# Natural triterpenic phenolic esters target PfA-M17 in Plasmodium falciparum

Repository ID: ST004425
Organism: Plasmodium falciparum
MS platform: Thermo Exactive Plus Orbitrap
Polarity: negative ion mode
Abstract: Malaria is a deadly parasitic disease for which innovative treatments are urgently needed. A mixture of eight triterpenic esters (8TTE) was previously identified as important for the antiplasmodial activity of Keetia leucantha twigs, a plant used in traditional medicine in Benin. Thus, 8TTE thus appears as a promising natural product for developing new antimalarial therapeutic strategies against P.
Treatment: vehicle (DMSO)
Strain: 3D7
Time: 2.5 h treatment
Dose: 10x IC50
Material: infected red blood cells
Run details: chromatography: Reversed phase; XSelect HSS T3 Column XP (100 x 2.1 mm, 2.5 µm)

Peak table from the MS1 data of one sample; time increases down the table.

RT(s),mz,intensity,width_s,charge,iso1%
1144,607.397,1.2e6,8,1,33
1144,489.355,1.0e6,6,-,-
1144,315.181,1.0e6,6,-,-
1144,344.208,1.0e6,54,-,-
1144,611.428,7.6e5,6,-,-
1144,551.371,7.3e5,11,-,-
1144,609.413,7.2e5,8,-,-
1144,634.444,6.9e5,6,-,-
1144,415.231,6.9e5,5,-,-
1144,353.209,6.1e5,7,-,-
1144,524.407,4.8e5,6,-,-
1144,623.501,1.5e6,4,1,35
1144,555.475,1.3e6,5,1,32
1144,593.418,1.2e6,6,1,29
1144,595.434,9.3e5,7,-,-
1144,395.328,5.5e5,6,-,-
1145,384.312,4.9e5,10,-,-
1145,374.309,4.0e6,5,1,21
1145,332.245,1.5e6,5,-,-
1145,346.260,1.5e6,6,1,20
1145,555.366,1.3e6,7,1,30
1145,250.218,1.2e6,4,-,-
1145,527.407,9.2e5,8,1,31
1145,373.312,8.6e5,5,-,-
1146,539.371,3.0e6,7,1,31
1146,341.197,1.9e6,5,1,19
1146,294.208,1.6e6,6,1,16
1146,581.381,1.4e6,6,1,30
1146,623.392,1.1e6,6,1,34
1146,591.402,1.0e6,9,-,-
1146,273.171,8.8e5,7,-,-
1146,568.397,7.2e5,14,-,-
1146,303.193,5.4e5,7,-,-
1146,622.444,4.9e5,22,-,-
1146,541.459,1.4e6,4,1,37
1146,299.056,9.6e5,5,-,-
1146,385.235,6.5e5,24,-,-
1146,607.506,6.0e5,3,-,-
1146,513.391,5.0e5,27,-,-
1147,471.344,3.3e6,5,1,24
1147,605.418,1.3e6,4,-,-
1147,264.137,8.4e5,5,-,-
1148,537.392,2.2e6,5,1,22
1148,538.387,1.3e6,10,1,33
1148,330.185,1.2e6,5,-,-
1148,541.350,1.2e6,4,1,33
1148,418.207,9.7e5,12,-,-
1148,358.260,9.1e5,6,-,-
1148,304.213,6.1e5,7,-,-
1148,395.292,3.9e6,6,1,23
1148,385.308,3.4e6,5,1,24
1148,339.229,2.8e6,6,1,19
1148,399.250,1.8e6,6,1,24
1148,436.307,1.4e6,4,1,29
1148,382.260,1.2e6,5,-,-
1148,521.360,1.1e6,8,-,-
1148,582.412,9.2e5,15,1,36
1148,275.187,9.1e5,6,-,-
1148,269.176,8.9e5,6,-,-
1148,509.396,7.8e5,6,-,-
1148,262.181,5.9e5,8,-,-
1148,577.423,5.9e5,4,-,-
1148,337.214,5.5e5,27,-,-
1149,412.271,3.1e6,6,1,23
1149,627.423,9.6e5,6,-,-
1149,408.312,6.3e5,4,-,-
1149,359.227,6.0e5,20,-,-
1149,493.365,5.2e5,8,-,-
1149,334.180,5.2e5,7,-,-
1149,260.150,4.9e5,6,-,-
1149,266.213,3.9e6,5,1,18
1149,472.662,5.2e5,5,-,-
1150,434.266,4.4e6,5,1,26
1150,559.397,3.4e6,6,1,29
1150,288.218,3.4e6,5,1,17
1150,352.190,3.4e6,5,1,17
1150,375.250,3.3e6,6,1,20
1150,380.245,2.7e6,6,1,18
1150,335.211,2.7e6,8,-,-
1150,612.423,2.5e6,8,1,33
1150,543.366,2.4e6,6,1,35
1150,629.402,2.3e6,6,1,34
1150,407.255,2.1e6,5,1,20
1150,526.387,1.8e6,5,1,25
1150,458.313,1.7e6,5,1,23
1150,374.245,1.4e6,5,-,-
1150,252.197,1.2e6,14,-,-
1150,441.334,1.1e6,18,-,-
1150,337.208,9.2e5,9,-,-
1150,386.292,6.9e5,6,-,-
1150,404.266,6.6e5,6,-,-
1150,306.208,6.5e5,12,-,-
1150,362.219,6.5e5,5,-,-
1150,394.224,6.5e5,8,-,-
1150,529.386,6.4e5,14,-,-
1150,598.444,6.3e5,10,-,-
1150,670.466,5.9e5,4,-,-
1150,653.486,5.6e5,3,-,-
1150,348.239,5.2e5,4,-,-
1150,598.397,5.1e5,3,-,-
1150,302.234,5.0e5,7,-,-
1150,325.250,4.8e5,19,-,-
1150,585.413,4.8e5,10,-,-
1151,542.418,2.3e6,5,1,31
1151,296.151,6.7e5,4,-,-
1152,281.176,4.8e6,9,1,19
1152,601.408,3.0e6,3,1,33
1152,584.429,2.5e6,4,1,34
1152,571.397,1.9e6,4,1,31
1152,303.229,6.7e5,4,-,-
1152,558.413,4.9e5,10,-,-
1152,355.224,3.0e6,11,1,18
1152,373.235,2.3e6,6,1,19
1152,351.266,2.1e6,5,1,25
1152,554.418,1.8e6,4,1,38
1152,370.224,1.7e6,10,1,18
1152,580.397,1.3e6,4,1,34
1152,279.208,1.3e6,6,-,-
1152,345.240,1.2e6,20,-,-
1152,387.242,1.2e6,6,1,23
1152,608.392,1.2e6,9,1,36
1152,331.180,1.1e6,10,-,-
1152,540.402,1.1e6,6,1,32
1152,664.455,1.0e6,7,1,40
1152,550.387,9.9e5,4,-,-
1152,265.145,9.8e5,4,-,-
1152,327.182,9.2e5,6,-,-
1152,522.355,8.3e5,10,-,-
1152,606.449,8.1e5,4,-,-
1152,280.228,7.4e5,4,-,-
1152,535.376,6.4e5,9,-,-
1152,390.212,5.9e5,3,-,-
1152,570.412,5.3e5,4,-,-
1152,333.195,4.9e5,7,-,-
1152,598.408,4.8e5,3,-,-
1153,318.228,2.2e6,8,1,17
1153,552.402,1.0e6,12,1,35
1153,424.344,8.6e5,6,-,-
1153,346.204,7.7e5,4,-,-
1153,331.224,6.9e5,7,-,-
1153,381.240,7.1e5,25,-,-
1154,629.511,6.5e5,4,-,-
1154,387.250,6.5e5,11,-,-
1154,451.318,5.8e5,7,-,-
1154,564.402,4.8e5,7,-,-
1154,315.193,1.9e6,5,-,-
1154,610.407,1.1e6,8,1,40
1154,568.433,9.4e5,6,-,-
1154,538.423,5.4e5,3,-,-
1155,592.397,1.9e6,4,1,41
1155,648.460,1.3e6,4,1,37
1155,551.371,9.1e5,6,1,30
1155,555.402,5.9e5,15,-,-
1155,255.172,4.9e5,7,-,-
1155,596.428,4.9e6,4,1,35
1155,371.292,3.5e6,6,1,22
1155,309.219,3.1e6,10,1,20
1155,278.176,2.4e6,6,1,17
1155,606.413,2.2e6,4,1,33
1155,613.407,2.1e6,9,1,33
1155,609.376,2.0e6,4,1,36
1155,594.413,1.7e6,6,1,35
1155,380.208,1.7e6,4,1,24
1155,366.229,1.5e6,9,1,20
1155,313.166,1.5e6,5,-,-
1155,583.397,1.4e6,4,1,32
1155,523.339,1.1e6,4,-,-
1155,313.250,1.0e6,6,-,-
1155,344.259,1.0e6,5,-,-
1155,439.354,1.0e6,7,-,-
1155,624.423,1.0e6,5,1,33
1155,611.392,9.6e5,4,-,-
1155,622.517,9.1e5,4,-,-
1155,663.471,9.0e5,3,-,-
1155,612.532,8.5e5,5,1,41
1155,625.589,8.1e5,3,-,-
1155,331.239,7.4e5,6,-,-
1155,537.355,7.1e5,4,-,-
1155,541.459,6.3e5,4,-,-
1155,626.439,5.6e5,15,-,-
1155,418.316,5.5e5,4,-,-
1155,307.239,5.5e5,4,-,-
1156,319.216,4.8e6,4,1,16
1156,580.433,4.2e6,3,1,32
1156,283.239,4.1e6,5,1,17
1156,425.339,3.6e6,5,1,27
1156,373.312,2.1e6,5,1,20
1156,610.444,1.6e6,4,1,35
1156,609.485,1.5e6,3,1,32
1156,525.355,1.5e6,7,1,30
1156,401.215,1.4e6,4,-,-
1156,577.386,1.4e6,6,1,38
1156,578.418,1.2e6,7,1,33
1156,711.564,1.2e6,4,1,45
1156,427.354,1.0e6,4,-,-
1156,358.243,1.0e6,11,-,-
1156,510.391,8.5e5,6,-,-
1156,349.226,7.4e5,4,-,-
1156,368.208,7.4e5,7,-,-
1156,564.438,6.0e5,4,-,-
1156,620.428,5.9e5,7,-,-
1156,418.245,5.3e5,3,-,-
1156,279.172,5.2e5,8,-,-
1156,665.487,5.0e5,3,-,-
1156,317.200,4.9e5,2,-,-
1156,405.253,4.8e5,11,-,-
1157,297.218,3.9e6,10,-,-
1157,429.297,3.5e6,6,1,23
1157,428.313,2.9e6,6,1,22
1157,402.211,2.6e6,4,-,-
1157,565.386,2.6e6,4,1,27
1157,666.471,1.9e6,4,1,31
1157,661.455,1.8e6,6,1,36
1157,607.397,1.5e6,5,1,27
1157,293.176,1.4e6,4,-,-
1157,608.429,1.4e6,4,1,30
1157,594.449,1.4e6,8,1,31
1157,357.208,1.3e6,4,-,-
1157,575.418,1.1e6,5,-,-
1157,351.229,1.1e6,12,-,-
1157,581.490,1.0e6,4,-,-
1157,661.564,9.3e5,3,-,-
1157,304.169,6.8e5,4,-,-
1157,636.423,6.7e5,4,-,-
1157,649.444,5.7e5,5,-,-
1157,423.323,2.1e6,13,1,28
1157,697.539,1.4e6,4,1,39
1157,474.391,1.2e6,7,1,27
1157,702.518,1.0e6,4,1,53
1157,650.438,7.4e5,4,-,-
1157,638.439,5.8e5,8,-,-
1158,251.177,1.2e6,15,-,-
1158,410.291,7.5e5,5,-,-
1158,296.198,6.1e5,4,-,-
1158,264.161,6.0e5,11,-,-
1158,659.476,5.7e5,4,-,-
1158,526.423,2.5e6,4,1,28
1158,563.407,2.3e6,7,1,38
1158,569.418,1.6e6,5,1,40
1158,329.197,1.4e6,6,-,-
1158,631.481,1.3e6,4,1,35
1158,438.323,1.1e6,4,-,-
1158,564.392,9.9e5,4,-,-
1158,401.266,9.5e5,13,-,-
1158,426.323,7.5e5,6,-,-
1158,551.443,6.8e5,4,-,-
1159,373.271,4.7e6,17,1,22
1159,625.516,2.9e6,4,1,38
1159,511.376,1.8e6,7,1,32
1159,372.220,1.6e6,6,-,-
1159,269.176,1.1e6,6,-,-
1159,437.339,9.0e5,12,-,-
1159,470.397,7.9e5,6,-,-
1159,440.302,6.7e5,7,-,-
1159,496.365,6.2e5,4,-,-
1159,567.402,2.2e6,8,1,31
1159,609.412,1.7e6,5,1,28
1159,603.438,1.4e6,4,1,33
1159,549.391,1.0e6,6,1,29
1159,583.470,9.8e5,6,-,-
1159,456.297,9.8e5,7,-,-
1159,253.168,8.5e5,5,-,-
1159,293.224,8.2e5,6,-,-
1159,528.355,7.5e5,4,-,-
1159,303.197,6.9e5,4,-,-
1159,512.360,6.7e5,6,-,-
1159,386.219,5.4e5,11,-,-
1159,322.275,5.2e5,5,-,-
1159,345.203,4.9e5,4,-,-
1160,358.224,2.9e6,22,-,-
1160,304.194,2.7e6,6,1,16
1160,269.187,2.4e6,6,-,-
1160,523.376,2.1e6,6,1,27
1160,567.475,1.7e6,6,1,33
1160,567.438,1.5e6,6,1,27
1160,372.239,1.4e6,7,-,-
1160,329.209,8.7e5,6,-,-
1160,368.292,8.1e5,5,-,-
1160,534.392,6.5e5,6,-,-
1160,438.286,6.2e5,6,-,-
1160,551.407,5.4e5,11,-,-
1160,348.201,5.3e5,6,-,-
1160,403.260,4.8e5,4,-,-
1160,581.418,1.7e6,9,1,37
1160,400.234,1.6e6,6,1,22
1160,386.255,1.4e6,7,1,23
1160,611.428,6.7e5,7,-,-
1160,497.397,5.9e5,8,-,-
1160,481.365,5.4e5,6,-,-
1160,582.376,5.3e5,4,-,-
1160,428.302,5.1e5,6,-,-
1161,582.449,3.1e6,6,1,35
1161,316.249,2.3e6,5,1,18
1161,561.391,6.8e5,5,-,-
1161,318.209,6.6e5,7,-,-
1161,522.344,5.2e5,3,-,-
1161,362.255,4.8e5,4,-,-
1162,442.318,1.5e6,7,1,28
1162,302.234,6.8e5,7,-,-
1162,413.339,6.5e5,7,-,-
1162,395.328,5.5e5,7,-,-
1162,291.172,5.0e5,4,-,-
1162,266.213,3.4e6,4,1,18
1162,559.376,1.8e6,3,1,31
1162,311.198,7.7e5,6,-,-
1162,543.402,7.5e5,5,-,-
1162,389.258,6.5e5,6,-,-
1162,350.281,6.5e5,8,-,-
1162,357.192,5.1e5,4,-,-
1162,577.423,4.8e5,6,-,-
1163,401.339,3.2e6,7,-,-
1163,537.391,2.0e6,8,1,29
1163,328.249,1.8e6,4,1,19
1163,524.407,1.5e6,4,1,32
1163,583.434,9.6e5,8,-,-
1163,302.190,6.1e5,4,-,-
1163,331.260,5.1e5,7,-,-
1163,267.208,4.8e5,7,-,-
1163,327.229,2.7e6,5,1,16
1163,425.266,1.7e6,5,1,24
1163,538.423,7.8e5,4,-,-
1163,480.345,7.2e5,7,-,-
1163,493.365,6.4e5,6,-,-
1163,351.206,5.9e5,3,-,-
1163,594.412,5.8e5,14,-,-
1164,317.200,2.7e6,4,1,17
1164,369.276,2.4e6,5,1,21
1164,290.198,2.1e6,21,-,-
1164,325.250,2.1e6,4,1,22
1164,308.187,1.0e6,12,-,-
1164,388.271,9.9e5,5,-,-
1164,508.376,8.9e5,4,-,-
1164,322.203,8.9e5,29,-,-
1164,395.256,8.2e5,48,-,-
1164,411.250,5.8e5,34,-,-
1164,536.407,5.1e5,3,-,-
1164,520.365,4.7e5,3,-,-
1164,288.218,2.8e6,5,1,18
1164,293.188,1.5e6,6,-,-
1164,352.213,1.1e6,6,-,-
1164,382.224,8.0e5,14,-,-
1164,250.181,6.5e5,9,-,-
1164,336.195,5.2e5,6,-,-
1164,322.239,5.2e5,6,-,-
1164,323.198,4.8e5,3,-,-
1165,326.295,1.0e6,4,-,-
1165,336.255,8.7e5,5,-,-
1165,615.532,6.0e5,3,-,-
1165,391.274,5.0e5,4,-,-
1166,608.538,4.6e6,4,1,39
1166,415.318,2.9e6,8,1,25
1166,627.532,2.3e6,4,1,41
1166,647.537,1.6e6,4,1,36
1166,432.331,1.5e6,4,-,-
1166,583.506,1.1e6,4,1,36
1166,431.335,7.6e5,3,-,-
1166,626.548,7.5e5,6,-,-
1166,592.543,6.6e5,3,-,-
1166,642.543,6.2e5,3,-,-
1166,587.501,5.0e5,4,-,-
1166,555.474,1.2e6,6,1,37
1166,553.459,8.7e5,4,-,-
1166,581.490,7.1e5,4,-,-
1166,597.522,7.0e5,6,-,-
1166,640.527,6.9e5,4,-,-
1166,576.402,6.9e5,4,-,-
1166,640.564,6.7e5,6,-,-
1166,565.495,6.3e5,4,-,-
1166,682.611,5.4e5,3,-,-
1166,569.490,5.3e5,4,-,-
1166,666.543,5.1e5,5,-,-
1166,331.122,5.0e5,4,-,-
1166,573.485,4.9e5,5,-,-
1167,611.537,1.4e6,4,1,37
1167,624.532,1.1e6,5,1,42
1167,610.553,8.1e5,6,1,37
1167,649.492,7.8e5,4,-,-
1167,678.579,5.8e5,4,-,-
1167,557.490,5.6e5,4,-,-
1167,709.513,5.0e5,3,-,-
1167,386.328,3.9e6,4,-,-
1167,313.214,3.6e6,8,1,18
1167,668.486,1.8e6,4,1,39
1167,343.296,1.8e6,7,1,21
1167,402.341,1.2e6,9,-,-
1167,723.565,1.1e6,4,1,53
1167,362.284,1.0e6,5,-,-
1167,607.506,9.9e5,4,1,36
1167,666.616,8.3e5,5,-,-
1167,623.501,7.1e5,5,-,-
1167,537.464,6.8e5,4,-,-
1167,485.433,6.6e5,5,-,-
1167,408.310,6.6e5,7,-,-
1167,683.497,5.3e5,4,-,-
1168,357.276,3.4e6,5,1,18
1168,320.224,2.7e6,6,1,20
1168,363.230,2.2e6,6,1,25
1168,694.574,1.6e6,3,1,41
1168,652.493,1.4e6,4,1,37
1168,665.523,1.1e6,4,-,-
